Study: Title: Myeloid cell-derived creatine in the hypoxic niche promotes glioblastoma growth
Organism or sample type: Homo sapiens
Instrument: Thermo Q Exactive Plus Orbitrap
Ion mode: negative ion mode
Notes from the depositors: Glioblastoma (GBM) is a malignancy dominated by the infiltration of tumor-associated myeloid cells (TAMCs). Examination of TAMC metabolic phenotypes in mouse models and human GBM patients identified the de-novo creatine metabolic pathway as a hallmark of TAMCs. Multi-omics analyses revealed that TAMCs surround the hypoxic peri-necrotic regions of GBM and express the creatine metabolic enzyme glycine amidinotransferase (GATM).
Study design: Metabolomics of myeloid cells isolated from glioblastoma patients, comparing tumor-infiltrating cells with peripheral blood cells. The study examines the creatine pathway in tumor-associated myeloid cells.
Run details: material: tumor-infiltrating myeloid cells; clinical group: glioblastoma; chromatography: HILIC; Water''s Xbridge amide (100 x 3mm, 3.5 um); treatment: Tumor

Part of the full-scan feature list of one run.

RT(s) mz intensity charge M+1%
44 85.9887 1.2e4 - -
48 119.0172 1.9e5 - -
48 130.0590 2.5e4 - -
50 99.0083 2.0e4 - -
52 243.0273 2.9e4 - -
52 203.0297 2.9e4 - -
52 315.2546 2.7e4 - -
52 145.0871 1.4e4 - -
54 94.9806 3.9e4 - -
54 241.2174 3.5e4 - -
54 84.9516 2.7e4 - -
54 132.0917 1.4e4 - -
56 119.0457 2.2e4 - -
56 61.0051 1.6e4 - -
57 99.0081 2.1e4 - -
59 119.0009 9.7e4 - -
59 156.9123 2.0e4 - -
59 123.9019 1.7e4 - -
59 198.9756 1.6e4 - -
61 113.0266 2.7e4 - -
61 166.0227 2.0e4 - -
61 301.0004 2.0e4 - -
63 96.9696 8.3e4 - -
63 118.9307 1.8e4 - -
65 356.1041 3.1e4 - -
65 140.0355 2.8e4 - -
65 154.9337 2.5e4 - -
65 181.0351 2.3e4 - -
65 157.0618 2.1e4 - -
65 74.0330 2.0e4 - -
67 185.1183 1.4e4 - -
69 119.0212 4.0e4 - -
69 119.0441 2.9e4 - -
69 155.0464 2.5e4 - -
71 327.1145 3.5e4 - -
71 91.0314 2.8e4 - -
71 143.1078 2.5e4 - -
71 159.1028 2.4e4 - -
71 266.0784 2.2e4 - -
75 141.0226 3.6e4 - -
75 126.0309 3.1e4 - -
75 203.0292 2.2e4 - -
75 232.9249 2.2e4 - -
75 173.0819 2.0e4 - -
75 138.9875 1.9e4 - -
75 154.0511 1.3e4 - -
77 119.0499 4.3e4 - -
77 174.0039 2.6e4 - -
77 305.0234 2.4e4 - -
77 72.9932 2.4e4 - -
77 115.0766 2.2e4 - -
79 119.0314 2.0e5 - -
79 315.2546 3.0e4 - -
79 312.9265 2.1e4 - -
79 253.2173 1.9e4 - -
79 196.9844 1.7e4 - -
80 119.0013 7.5e4 - -
80 211.9314 2.9e4 - -
80 328.9594 2.8e4 - -
80 171.0776 2.2e4 - -
80 328.9011 2.0e4 - -
82 248.9734 3.3e4 - -
82 143.0544 2.2e4 - -
82 169.8342 2.2e4 - -
82 184.8316 2.0e4 - -
82 232.9789 2.0e4 - -
82 117.0387 1.9e4 - -
82 277.0075 1.7e4 - -
84 156.9979 1.3e5 - -
84 119.0706 1.0e5 - -
84 122.0246 3.9e4 - -
84 120.0203 2.4e4 - -
84 118.0228 2.1e4 - -
84 141.0622 1.9e4 - -
84 162.9399 1.7e4 - -
84 140.9721 1.7e4 - -
86 119.1720 8.1e4 - -
86 112.8960 2.9e4 - -
86 155.0827 2.2e4 - -
86 398.0324 2.2e4 - -
86 60.0048 2.1e4 - -
88 223.0825 2.5e4 - -
88 251.9813 1.4e4 - -
90 119.0177 1.8e5 - -
92 96.9696 7.4e4 - -
92 194.9557 2.4e4 - -
94 118.0411 2.1e4 - -
94 202.9873 1.6e4 - -
94 196.9943 1.5e4 - -
96 62.0213 8.1e4 - -
96 99.0082 2.8e4 - -
96 125.0245 2.3e4 - -
96 129.0923 1.6e4 - -
98 118.0300 2.8e4 - -
98 119.0519 2.7e4 - -
98 313.9313 1.9e4 - -
98 102.9568 1.6e4 - -
100 119.0307 2.4e5 - -
100 119.0694 1.1e5 - -
100 82.9544 8.2e4 - -
